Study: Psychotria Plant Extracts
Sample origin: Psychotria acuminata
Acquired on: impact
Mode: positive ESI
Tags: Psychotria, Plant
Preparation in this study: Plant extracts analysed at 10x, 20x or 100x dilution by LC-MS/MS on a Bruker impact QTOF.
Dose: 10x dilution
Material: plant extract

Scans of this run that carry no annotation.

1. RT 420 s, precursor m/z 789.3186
m/z	int
144.0795	0.29
164.0731	0.25
221.1181	0.20
263.0755	0.20
278.1324	0.19
279.1110	0.25
308.1096	0.23
309.1529	0.23
325.1152	0.69
351.1674	0.29
419.1828	0.21
435.1831	0.20
465.2033	1.00
466.2049	0.38
701.3377	0.21
702.3371	0.20
745.3383	0.24
789.3185	0.46

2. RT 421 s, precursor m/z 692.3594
m/z	int
164.0715	0.23
166.0863	0.11
178.0859	0.17
222.1480	0.08
264.1233	1.00
265.1259	0.20
266.1381	0.10
278.1393	0.22
292.1533	0.16
296.1136	0.11
307.1582	0.08
308.1139	0.40
309.1145	0.09
321.1790	0.08
335.1967	0.11
351.1546	0.30
352.1566	0.13
363.2065	0.11

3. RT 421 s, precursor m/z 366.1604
m/z	int
117.0668	0.13
130.0651	0.11
143.0728	0.25
144.0812	1.00
208.0991	0.10
216.0941	0.12
221.1082	0.13
250.1097	0.14
251.1205	0.12
259.1086	0.11
261.0977	0.12
275.1141	0.19
279.1152	0.43
280.1197	0.14
281.1225	0.14
303.1181	0.15
305.1214	0.12
314.1241	0.13

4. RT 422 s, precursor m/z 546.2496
m/z	int
144.0820	1.00
146.0586	0.30
162.0904	0.27
170.1002	0.40
179.0720	0.27
180.0774	0.31
180.1018	0.69
208.1003	0.37
222.1006	0.26
224.1276	0.30
240.1213	0.68
250.0790	0.33
263.0798	0.33
289.1001	0.38
335.1378	0.27
349.1593	0.30
350.1601	0.36
351.1694	0.56

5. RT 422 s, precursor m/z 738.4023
m/z	int
144.0811	0.10
164.0706	0.07
196.0965	0.14
208.0975	0.08
240.1267	0.06
268.1364	0.06
292.1519	0.07
310.1648	1.00
311.1677	0.26
312.1230	0.53
313.1270	0.13
314.1323	0.09
325.1592	0.05
335.2007	0.05
351.1746	0.05
421.2062	0.07
665.3183	0.06
696.3589	0.08

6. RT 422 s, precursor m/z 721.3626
m/z	int
144.0811	1.00
145.0846	0.15
164.0718	0.04
179.0742	0.06
182.0870	0.04
196.0970	0.05
208.0975	0.06
234.1465	0.05
278.1417	0.07
296.1474	0.23
307.1429	0.39
308.1083	0.05
308.1432	0.10
309.1624	0.05
310.1292	0.04
324.1786	0.04
326.1242	0.05
352.1451	0.04

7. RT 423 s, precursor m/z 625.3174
m/z	int
139.0396	0.33
155.0713	0.08
156.0812	0.08
165.0544	0.09
170.0966	0.38
171.0997	0.06
179.0694	0.08
254.1387	0.19
256.1529	0.12
274.1209	0.06
320.1288	0.10
352.1537	0.43
353.1563	0.14
384.1806	1.00
385.1822	0.28
593.2870	0.12
594.2842	0.10
625.3129	0.16

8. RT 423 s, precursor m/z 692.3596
m/z	int
164.0706	0.30
178.0853	0.29
222.1463	0.18
264.1224	0.94
265.1266	0.19
266.1386	0.29
278.1384	1.00
279.1451	0.17
280.1213	0.16
291.1297	0.23
292.1532	0.49
294.0970	0.29
307.1538	0.17
308.1132	0.46
321.1800	0.47
335.1961	0.47
351.1548	0.47
352.1529	0.23

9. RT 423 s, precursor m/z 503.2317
m/z	int
118.0669	0.41
139.0403	0.41
144.0811	1.00
146.0599	0.47
156.0797	0.37
164.0694	0.29
168.0783	0.28
188.0701	0.56
189.0732	0.31
194.0931	0.25
208.0962	0.25
222.0910	0.28
222.1259	0.28
262.1218	0.36
263.0857	0.32
278.1379	0.24
334.1434	0.27
340.1513	0.27

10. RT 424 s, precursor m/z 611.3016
m/z	int
138.0553	0.14
141.0542	0.10
144.0792	0.09
153.0556	0.29
154.0854	0.09
179.0703	0.83
181.0871	0.14
208.0972	0.61
211.0970	0.36
222.1127	0.42
224.1283	0.49
240.1226	0.54
241.1266	0.12
243.1231	0.18
254.1386	1.00
255.1413	0.11
272.1471	0.23
322.1447	0.09

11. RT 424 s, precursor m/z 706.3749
m/z	int
144.0815	0.06
164.0707	0.24
278.1389	1.00
279.1409	0.18
280.1518	0.06
292.1535	0.09
310.1640	0.04
335.1967	0.08

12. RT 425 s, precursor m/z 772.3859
m/z	int
121.0682	0.04
131.0518	0.06
164.0701	0.04
188.0739	0.05
196.0960	0.12
197.0956	0.05
208.0974	0.06
240.1219	0.05
252.0858	0.05
278.1400	0.06
314.1408	0.05
326.1409	0.07
344.1480	1.00
345.1530	0.20
346.1538	0.06
369.1774	0.04

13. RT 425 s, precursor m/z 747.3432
m/z	int
144.0803	0.19
146.0613	0.29
164.0711	0.06
178.0857	0.08
188.0709	1.00
189.0734	0.09
221.1279	0.16
281.1276	0.08
307.1432	0.04
351.1339	0.15
352.1381	0.06
365.1469	0.08
376.1663	0.04
408.1880	0.12
409.1977	0.07
469.1986	0.10

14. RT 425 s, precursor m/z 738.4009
m/z	int
196.0970	0.18
310.1651	1.00
311.1673	0.15
312.1218	0.07

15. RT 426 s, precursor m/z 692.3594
m/z	int
164.0706	0.29
170.0967	0.05
178.0860	0.12
222.1469	0.07
264.1227	1.00
265.1264	0.16
266.1365	0.10
277.1899	0.09
278.1393	0.55
279.1413	0.07
292.1535	0.26
293.1580	0.05
296.1479	0.14
308.1124	0.07
310.1643	0.06
321.1803	0.35
322.1831	0.07
335.1944	0.15

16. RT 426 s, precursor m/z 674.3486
m/z	int
164.0711	0.29
166.0857	0.16
170.0966	0.18
178.0854	0.24
208.0980	0.42
211.0964	0.27
236.1626	0.26
240.1250	0.35
262.1056	0.14
264.1222	0.51
266.1349	0.14
278.1389	1.00
279.1437	0.21
291.2043	0.16
292.1527	0.55
294.0943	0.18
294.1365	0.15
335.1924	0.24

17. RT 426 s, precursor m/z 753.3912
m/z	int
144.0811	1.00
145.0833	0.11
146.0595	0.09
166.0832	0.07
178.0857	0.10
179.0675	0.07
188.0712	0.13
189.0751	0.08
190.0780	0.13
208.0960	0.13
240.1208	0.13
261.0857	0.06
325.1546	0.75
326.1542	0.09
340.1529	0.06
342.1274	0.09
351.1588	0.07
385.1725	0.08

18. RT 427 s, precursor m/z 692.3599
m/z	int
164.0701	0.15
178.0859	0.16
221.1273	0.08
264.1232	0.40
265.1257	0.07
266.1369	0.09
277.1905	0.08
278.1386	1.00
279.1410	0.14
292.1541	0.21
296.1486	0.28
297.1527	0.06
308.1131	0.12
310.1657	0.08
321.1802	0.63
322.1839	0.12
335.1969	0.14
351.1539	0.06

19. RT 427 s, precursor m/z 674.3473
m/z	int
164.0717	0.40
166.0860	0.14
170.0969	0.17
208.0977	0.48
209.0993	0.15
211.0977	0.28
222.1147	0.17
235.1526	0.17
236.1630	0.33
240.1205	0.39
264.1212	0.26
278.1369	1.00
279.1421	0.18
280.1514	0.19
291.2036	0.16
292.1541	0.49
335.1999	0.19
435.2283	0.15

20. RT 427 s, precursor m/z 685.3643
m/z	int
139.0431	0.23
140.1049	0.26
144.0798	0.23
163.0888	0.22
166.0854	0.31
170.0972	0.25
211.0963	0.23
234.1481	0.75
235.1491	0.21
236.0914	0.29
294.0961	0.26
307.1403	0.28
308.1137	0.58
310.1312	0.27
429.2400	1.00
430.2372	0.36
443.2602	0.22
609.3420	0.22

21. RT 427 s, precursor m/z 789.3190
m/z	int
144.0800	0.19
265.0974	0.17
310.1601	0.14
325.1158	0.15
351.1723	0.17
363.1650	0.23
393.1427	0.21
421.2114	0.28
453.1808	0.15
465.2012	1.00
466.2046	0.43
685.3022	0.14
701.3205	0.28
702.3327	0.26
713.2924	0.16
745.3141	0.19
757.2791	0.14
789.3151	0.82

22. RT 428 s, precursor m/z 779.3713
m/z	int
118.0664	0.04
144.0808	0.09
146.0604	0.18
164.0715	0.09
188.0713	1.00
189.0739	0.10
196.0978	0.04
221.1278	0.06
351.1344	0.24
352.1377	0.05
408.1906	0.04

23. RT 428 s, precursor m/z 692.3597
m/z	int
164.0710	0.07
178.0864	0.21
179.0879	0.06
264.1227	0.13
266.1015	0.11
266.1364	0.11
277.1913	0.13
278.1388	1.00
279.1422	0.17
292.1532	0.17
296.1466	0.21
308.1123	0.18
310.1635	0.12
321.1811	0.72
322.1824	0.19
335.1941	0.11
351.1548	0.13
352.1554	0.06

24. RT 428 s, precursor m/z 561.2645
m/z	int
138.0550	0.15
178.0847	0.08
179.0723	0.06
208.0973	1.00
209.0999	0.12
211.0961	0.15
221.1290	0.05
240.1231	0.36
241.1247	0.04
322.1427	0.15

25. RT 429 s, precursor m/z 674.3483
m/z	int
164.0710	0.27
166.0871	0.11
178.0854	0.22
208.0968	0.22
234.1457	0.10
240.1228	0.10
262.1084	0.11
264.1249	0.08
266.1388	0.08
278.1386	1.00
279.1402	0.23
280.1519	0.19
291.2044	0.27
292.1529	0.56
293.1551	0.12
294.0970	0.33
335.1948	0.29
337.1398	0.16

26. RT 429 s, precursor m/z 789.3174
m/z	int
263.0827	0.10
265.0949	0.10
281.1273	0.16
325.1208	0.22
351.1724	0.12
419.1968	0.29
421.2100	0.39
465.2001	1.00
466.2059	0.32
467.2050	0.11
701.3245	0.16
702.3416	0.10
713.2941	0.21
714.3080	0.11
745.3207	0.12
757.2879	0.12
758.2660	0.14
789.3112	0.86

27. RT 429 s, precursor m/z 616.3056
m/z	int
144.0821	0.24
164.0705	0.14
171.1027	0.17
179.0673	0.21
180.0726	0.14
221.1410	0.21
222.1172	0.17
222.1430	0.15
240.1238	0.16
255.1417	0.25
307.1432	1.00
308.1507	0.24
309.1558	0.18
349.1902	0.26
365.2192	0.15
414.1757	0.24
470.2437	0.14
572.3022	0.14

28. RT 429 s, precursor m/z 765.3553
m/z	int
139.0394	0.08
144.0806	0.25
146.0583	0.35
170.0604	0.10
178.0852	0.35
188.0709	1.00
196.0966	0.08
208.0939	0.11
221.1275	0.67
222.1320	0.12
240.1213	0.09
253.0970	0.12
307.1425	0.15
309.1550	0.11
351.1331	0.18
383.1610	0.14
408.1918	0.54
409.1898	0.12

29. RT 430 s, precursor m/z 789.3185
m/z	int
281.1288	0.13
309.0867	0.11
325.1167	0.19
363.1336	0.15
363.1724	0.10
395.1562	0.09
419.1953	0.14
421.2117	0.31
465.2012	1.00
466.2014	0.40
467.2045	0.10
701.3355	0.17
702.3334	0.13
713.2918	0.10
745.3286	0.08
757.2839	0.16
758.2810	0.10
789.3106	0.85

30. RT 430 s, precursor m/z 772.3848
m/z	int
103.0554	0.07
144.0785	0.07
188.0762	0.04
196.0959	0.21
208.0949	0.05
240.1201	0.07
254.1385	0.05
293.0900	0.04
307.1434	0.04
335.1973	0.04
344.1498	1.00
345.1499	0.22
363.1293	0.04
363.1810	0.04
365.1474	0.06
367.1682	0.04
421.2169	0.08
448.1450	0.05

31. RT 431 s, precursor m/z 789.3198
m/z	int
263.0802	0.04
265.0981	0.05
279.1121	0.05
281.1270	0.09
325.1186	0.19
363.1354	0.05
363.1711	0.09
419.1971	0.11
421.2114	0.18
422.2157	0.05
465.2027	1.00
466.2051	0.30
701.3306	0.16
702.3353	0.08
713.2958	0.07
745.3167	0.05
757.2855	0.06
789.3127	0.45

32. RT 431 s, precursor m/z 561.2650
m/z	int
138.0553	0.14
141.0554	0.06
149.0575	0.07
166.0838	0.06
178.0860	0.10
179.0715	0.07
180.1021	0.06
208.0968	1.00
209.0981	0.13
211.0970	0.33
222.1121	0.07
240.1222	0.39
241.1270	0.06
262.1208	0.08
290.1159	0.09
322.1422	0.14
323.1457	0.07
334.1392	0.07

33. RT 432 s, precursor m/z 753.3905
m/z	int
143.0725	0.05
144.0813	1.00
145.0850	0.10
182.0783	0.06
325.1542	0.61
326.1575	0.13

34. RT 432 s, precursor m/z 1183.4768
m/z	int
281.1266	0.08
295.1046	0.05
325.1192	0.07
395.1631	0.05
421.2096	0.07
465.2021	0.64
466.2030	0.19
467.2070	0.05
517.2186	0.04
669.3123	0.07
701.3325	0.20
702.3351	0.14
713.2966	0.06
757.2841	0.08
789.3125	1.00
790.3137	0.58
791.3121	0.22
792.3161	0.05

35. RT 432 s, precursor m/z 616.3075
m/z	int
164.0713	0.21
166.0850	0.18
170.1008	0.23
194.1142	0.16
207.1260	0.18
208.0992	0.30
221.1057	0.16
221.1432	0.26
222.1458	0.21
241.1238	0.15
275.1151	0.26
307.1439	1.00
308.1461	0.32
335.2130	0.15
349.1956	0.41
365.2159	0.18
484.2235	0.19
572.3102	0.16

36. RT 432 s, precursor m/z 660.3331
m/z	int
164.0709	0.46
166.0860	0.04
211.0962	0.06
222.1484	0.09
264.1234	1.00
265.1259	0.17
266.1030	0.43
266.1371	0.14
267.1047	0.06
278.1376	0.22
280.1183	0.15
291.1328	0.08
307.1434	0.10
321.1809	0.05
363.2076	0.10
616.3383	0.08
617.3402	0.04

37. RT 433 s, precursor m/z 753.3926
m/z	int
144.0817	1.00
145.0854	0.11
178.0842	0.07
182.0806	0.08
221.1229	0.05
325.1541	0.54
326.1596	0.13

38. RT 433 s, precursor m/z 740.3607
m/z	int
144.0804	0.04
166.0867	0.04
196.0965	0.09
310.1654	1.00
311.1685	0.20
312.1213	0.15
313.1271	0.05
326.1393	0.16
344.1485	0.11
369.1801	0.10

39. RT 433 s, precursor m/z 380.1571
m/z	int
130.0648	0.12
143.0737	0.13
144.0814	1.00
145.0846	0.12
155.0690	0.14
170.0946	0.14
173.0858	0.11
185.0850	0.11
232.0700	0.13
233.0725	0.12
235.0872	0.22
251.0889	0.18
257.1101	0.19
271.1315	0.11
289.0726	0.14
293.0918	0.13
333.1170	0.14
372.1429	0.30

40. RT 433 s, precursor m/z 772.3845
m/z	int
107.0526	0.10
141.0537	0.06
144.0801	0.09
148.0755	0.07
164.0695	0.11
170.0973	0.08
196.0964	0.23
197.1054	0.07
208.1024	0.08
250.0902	0.07
264.1221	0.08
278.1410	0.07
282.1263	0.06
321.1848	0.09
326.1364	0.08
344.1490	1.00
345.1522	0.24
419.1980	0.07

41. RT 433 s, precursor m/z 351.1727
m/z	int
144.0813	1.00
154.0641	0.21
168.0791	0.43
170.0967	0.40
171.0934	0.20
221.1068	0.14
222.1236	0.14
223.1236	0.13
247.1247	0.26
248.1323	0.13
249.1380	0.44
250.1482	0.13
251.1532	0.21
261.1379	0.17
263.1539	0.21
265.0937	0.13
279.1149	0.14
281.1216	0.17

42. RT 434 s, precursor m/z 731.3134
m/z	int
144.0811	0.31
261.1002	0.04
279.1135	0.15
281.1264	0.29
282.1313	0.06
297.1257	0.06
307.1436	0.14
365.1489	0.10
366.1540	0.06
451.1855	1.00
452.1888	0.29
731.3080	0.19

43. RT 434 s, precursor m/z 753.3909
m/z	int
143.0731	0.06
144.0815	1.00
145.0831	0.17
147.0646	0.05
170.0960	0.07
179.0902	0.06
180.0816	0.05
182.0829	0.07
188.0693	0.08
190.0747	0.07
196.0963	0.06
208.0993	0.13
325.1536	0.44
326.1558	0.08
339.1722	0.23
340.1776	0.05
421.1361	0.05
655.2616	0.06

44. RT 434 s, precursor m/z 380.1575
m/z	int
115.0562	0.20
118.0674	0.19
128.0585	0.26
130.0660	0.26
139.0354	0.17
143.0764	0.26
144.0816	1.00
145.0819	0.18
146.0626	0.25
184.0804	0.17
206.0828	0.19
207.1044	0.22
235.0845	0.22
235.1219	0.19
237.1053	0.22
293.1350	0.17
303.1183	0.19
321.0821	0.16

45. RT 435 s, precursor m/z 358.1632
m/z	int
115.0527	0.08
143.0737	0.11
144.0813	1.00
145.0841	0.09
154.0670	0.08
155.0711	0.09
168.0815	0.08
169.0767	0.23
170.0816	0.09
208.1012	0.07
209.1041	0.08
217.1042	0.35
221.1065	0.13
237.0999	0.08
247.1276	0.08
263.1158	0.13
294.1347	0.19
349.1550	0.12

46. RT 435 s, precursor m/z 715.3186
m/z	int
144.0796	0.05
209.1068	0.31
210.1088	0.07
234.1492	0.05
239.1167	0.12
240.1220	0.05
249.1357	0.08
281.1273	0.06
289.1310	0.06
317.1285	0.07
349.1537	1.00
350.1567	0.23
379.1638	0.05
417.1808	0.09
587.2633	0.53
588.2683	0.27
589.2675	0.05
613.2789	0.09

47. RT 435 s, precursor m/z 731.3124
m/z	int
143.0732	0.05
144.0808	0.61
170.0948	0.04
188.0696	0.04
261.1020	0.07
279.1127	0.15
281.1282	0.22
282.1300	0.08
297.1223	0.09
307.1433	0.23
349.1532	0.05
451.1853	1.00
452.1862	0.27
453.1824	0.05
731.3088	0.25

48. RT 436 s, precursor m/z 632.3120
m/z	int
164.0731	0.31
170.0972	0.27
179.0716	0.30
208.1005	0.26
227.1031	0.25
232.1301	0.31
234.1117	0.40
234.1491	0.31
236.1620	0.38
238.1062	0.53
240.1210	0.26
243.1202	0.26
250.1043	0.57
281.1268	0.26
307.1420	1.00
308.1472	0.37
555.3002	0.25
586.3257	0.47

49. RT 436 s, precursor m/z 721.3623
m/z	int
144.0811	1.00
145.0847	0.11
170.0947	0.07
240.1239	0.06
281.1283	0.15
282.1349	0.06
292.1501	0.09
293.1659	0.05
296.1491	0.11
307.1457	0.26
308.1462	0.11
309.1527	0.09
325.1507	0.05
326.1287	0.06
335.1955	0.06
349.1576	0.05
401.1863	0.08
673.3351	0.05

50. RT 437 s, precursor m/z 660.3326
m/z	int
144.0822	0.09
164.0708	0.11
178.0860	0.23
179.0678	0.05
206.1186	0.07
208.1318	0.11
209.1368	0.05
221.1284	0.08
264.1227	0.40
265.1252	0.09
266.1014	0.11
266.1386	0.09
277.1909	0.42
278.1393	1.00
278.1932	0.12
279.1413	0.18
321.1811	0.47
322.1809	0.08

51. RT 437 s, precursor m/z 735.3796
m/z	int
144.0814	1.00
145.0839	0.10
196.0957	0.05
307.1436	0.45
308.1458	0.09
310.1637	0.51
311.1674	0.07

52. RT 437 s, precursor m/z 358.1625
m/z	int
117.0710	0.28
143.0727	0.48
144.0807	1.00
145.0852	0.30
156.0845	0.16
168.0818	0.15
170.0880	0.17
171.0948	0.18
181.0808	0.20
203.1079	0.20
217.1039	0.25
221.1062	0.41
247.1356	0.15
248.1317	0.21
250.1478	0.15
261.1320	0.17
294.1391	0.23
349.1604	0.19

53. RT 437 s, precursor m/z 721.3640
m/z	int
144.0807	1.00
145.0851	0.15
166.0880	0.05
178.0866	0.08
221.1280	0.05
281.1309	0.05
292.1499	0.09
307.1425	0.36
308.1452	0.15
309.1550	0.07
325.1534	0.12
326.1265	0.06
335.1958	0.11
349.1492	0.05
365.2075	0.05
385.1704	0.05
401.1845	0.08
693.2643	0.05

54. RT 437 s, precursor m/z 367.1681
m/z	int
115.0536	0.27
117.0642	0.16
127.0540	0.19
143.0735	0.21
144.0807	1.00
145.0835	0.26
146.0610	0.19
154.0640	0.21
168.0809	0.17
169.0772	0.18
170.0994	0.23
209.1071	0.20
221.1093	0.66
237.0999	0.19
262.1022	0.19
281.1258	0.21
303.1140	0.22
349.1552	0.14

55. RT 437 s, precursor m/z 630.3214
m/z	int
144.0811	0.26
170.0957	0.30
179.0672	0.17
222.1114	0.16
227.1084	0.23
234.1156	0.18
235.1572	0.18
240.1224	0.17
250.1116	0.19
256.1586	0.16
275.1176	0.26
307.1443	1.00
308.1470	0.31
309.1595	0.19
363.2032	0.18
377.2258	0.16
586.3245	0.53
587.3250	0.24

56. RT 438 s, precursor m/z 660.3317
m/z	int
144.0803	0.54
145.0838	0.14
164.0722	0.31
170.0965	0.12
178.0871	0.25
208.1317	0.24
221.1296	0.15
264.1241	0.31
266.1370	0.17
277.1893	0.43
278.1382	1.00
279.1438	0.24
307.1436	0.27
321.1804	0.36
352.1499	0.12
363.2051	0.13
484.2152	0.17
485.2305	0.15

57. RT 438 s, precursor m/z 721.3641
m/z	int
143.0717	0.06
144.0816	1.00
145.0841	0.10
178.0840	0.06
280.1512	0.07
291.2007	0.08
292.1548	0.23
307.1444	0.16
308.1454	0.07
309.1644	0.06
312.1226	0.07
325.1530	0.21
326.1487	0.06
329.1383	0.06
335.1969	0.22
336.2001	0.06
352.1469	0.06
381.1827	0.06

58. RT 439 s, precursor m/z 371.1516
m/z	int
115.0524	0.30
117.0698	0.23
128.0597	0.12
132.0805	0.16
143.0710	0.17
144.0799	1.00
145.0832	0.15
146.0573	0.21
153.0569	0.12
180.0639	0.16
194.0934	0.14
233.1105	0.12
258.1030	0.13
263.0868	0.15
290.1052	0.13
315.1096	0.14
321.0848	0.13
327.1053	0.16

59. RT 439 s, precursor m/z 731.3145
m/z	int
144.0817	1.00
221.1023	0.05
221.1279	0.05
279.1143	0.14
280.1176	0.06
281.1281	0.57
282.1313	0.15
289.0953	0.05
297.1241	0.09
307.1442	0.38
308.1440	0.05
309.1585	0.06
349.1573	0.07
365.1459	0.13
451.1849	0.64
452.1861	0.14
453.1885	0.06
731.3079	0.18

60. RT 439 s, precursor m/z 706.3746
m/z	int
144.0810	0.11
164.0709	0.30
178.0862	0.19
196.0963	0.06
278.1386	1.00
279.1402	0.14
280.1516	0.11
291.2059	0.09
292.1544	0.80
293.1578	0.13
310.1644	0.23
311.1694	0.07
312.1227	0.30
324.1787	0.06
326.1382	0.11
335.1961	0.65
336.2005	0.20
369.1821	0.06

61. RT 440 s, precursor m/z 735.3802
m/z	int
143.0723	0.06
144.0816	1.00
145.0849	0.10
164.0716	0.05
250.1431	0.07
281.1258	0.06
292.1529	0.05
307.1437	0.45
308.1460	0.09
309.1591	0.05
310.1664	0.11
312.1216	0.12
335.1962	0.06
377.1835	0.05
451.1876	0.08
452.1870	0.05

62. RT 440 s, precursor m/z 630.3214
m/z	int
144.0768	0.17
156.0816	0.15
170.0968	0.14
178.0829	0.15
190.0875	0.14
232.1078	0.15
235.1574	0.42
236.0931	0.31
240.1195	0.18
246.1509	0.23
254.1408	0.15
307.1424	1.00
308.1459	0.42
309.1555	0.21
379.2409	0.22
414.1805	0.16
554.3088	0.25
586.3251	0.34

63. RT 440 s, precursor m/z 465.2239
m/z	int
117.0718	0.15
129.0630	0.14
130.0629	0.13
138.0529	0.15
144.0803	1.00
145.0815	0.18
167.0691	0.13
170.0974	0.23
179.0714	0.17
180.0772	0.14
201.0846	0.16
211.0918	0.12
219.0901	0.15
224.1291	0.12
265.1375	0.13
308.1309	0.13
351.1672	0.19
419.1932	0.14

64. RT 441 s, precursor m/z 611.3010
m/z	int
138.0556	0.10
141.0506	0.05
165.0579	0.07
169.0907	0.04
179.0716	0.12
197.0798	0.05
208.0970	1.00
209.1001	0.15
211.0950	0.33
212.1046	0.07
222.1129	0.06
240.1229	0.50
241.1254	0.06
254.1357	0.14
322.1450	0.06
340.1561	0.06
354.1705	0.07
372.1847	0.06

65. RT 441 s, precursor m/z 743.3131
m/z	int
144.0812	0.09
146.0596	0.08
188.0708	0.24
265.0963	0.06
307.1439	0.06
319.1790	0.04
325.1176	0.11
349.1535	0.11
350.1578	0.04
351.1349	0.06
419.1944	0.06
421.2122	1.00
422.2155	0.25
571.2694	0.05

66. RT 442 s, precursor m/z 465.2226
m/z	int
117.0704	0.20
127.0795	0.15
143.0694	0.17
144.0820	1.00
158.0945	0.24
170.0982	0.22
179.0716	0.23
208.0965	0.39
222.0876	0.16
222.1162	0.14
223.1310	0.17
238.0812	0.15
280.1526	0.18
308.1322	0.25
322.1389	0.21
349.1420	0.17
351.1693	0.36
352.1696	0.16

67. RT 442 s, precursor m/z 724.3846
m/z	int
144.0811	0.61
178.0878	0.13
280.1530	0.30
291.2055	0.34
292.1539	1.00
293.1594	0.30
294.1678	0.17
307.1432	0.24
312.1240	0.17
324.1801	0.13
325.1168	0.27
326.1365	0.18
335.1955	0.86
336.1986	0.22
369.1708	0.12
399.1719	0.27
401.1861	0.31
681.2998	0.12

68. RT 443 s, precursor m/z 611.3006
m/z	int
138.0540	0.22
139.0386	0.09
165.0559	0.12
166.0615	0.09
170.0934	0.08
179.0707	0.20
180.0997	0.11
197.0871	0.09
208.0974	1.00
209.1016	0.13
211.0938	0.16
222.1084	0.09
240.1221	0.40
241.1230	0.09
254.1389	0.18
352.1530	0.17
354.1660	0.15
384.1880	0.08

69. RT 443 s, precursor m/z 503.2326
m/z	int
118.0642	0.34
130.0671	0.31
139.0395	0.88
140.0702	0.22
141.0534	0.24
144.0816	0.63
146.0604	1.00
156.0813	0.22
168.0807	0.23
188.0690	0.27
191.0947	0.21
194.0869	0.32
219.1007	0.35
222.1150	0.36
340.1525	0.29
342.1269	0.20
349.1507	0.26
428.1978	0.21

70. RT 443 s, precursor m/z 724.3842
m/z	int
144.0813	0.86
166.0847	0.17
222.1086	0.27
236.1658	0.17
278.1413	0.20
280.1540	0.51
291.2064	0.36
292.1529	1.00
293.1580	0.38
294.1683	0.22
307.1460	0.24
325.1164	0.20
329.1252	0.17
335.1953	0.98
336.2004	0.35
381.1802	0.19
401.1844	0.38
529.2336	0.19

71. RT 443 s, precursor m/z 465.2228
m/z	int
139.0392	0.32
143.0709	0.12
144.0817	1.00
145.0831	0.14
168.0699	0.16
170.0979	0.24
179.0722	0.14
197.1051	0.12
204.0810	0.14
208.0947	0.18
209.1034	0.12
211.0968	0.19
233.0817	0.12
234.1282	0.13
273.0973	0.12
308.1348	0.12
351.1684	0.36
352.1614	0.17

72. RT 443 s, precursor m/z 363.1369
m/z	int
132.0794	0.15
143.0720	0.26
144.0809	1.00
145.0800	0.14
171.0711	0.13
206.0945	0.15
221.1101	0.13
225.0992	0.13
235.0932	0.17
237.1007	0.25
243.0934	0.14
250.1482	0.17
261.1035	0.27
272.0852	0.16
275.1143	0.13
279.1141	0.23
303.1109	0.21
359.0976	0.23

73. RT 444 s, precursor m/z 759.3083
m/z	int
144.0823	0.14
208.0993	0.07
222.1100	0.09
239.1214	0.10
240.1210	0.08
249.1339	0.08
281.1296	0.08
289.1317	0.14
317.1273	0.15
326.1353	0.11
349.1527	1.00
350.1537	0.24
365.1547	0.07
369.1768	0.07
393.1487	0.07
715.3086	0.16
716.3183	0.14
717.3150	0.07

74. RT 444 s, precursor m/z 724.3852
m/z	int
144.0803	1.00
188.0716	0.16
222.1166	0.18
278.1389	0.33
280.1537	0.49
281.1574	0.16
291.2036	0.37
292.1534	0.88
293.1562	0.24
294.1676	0.23
307.1410	0.18
325.1173	0.16
335.1941	0.86
336.1960	0.19
352.1506	0.20
401.1845	0.23
529.2315	0.25
681.3099	0.18
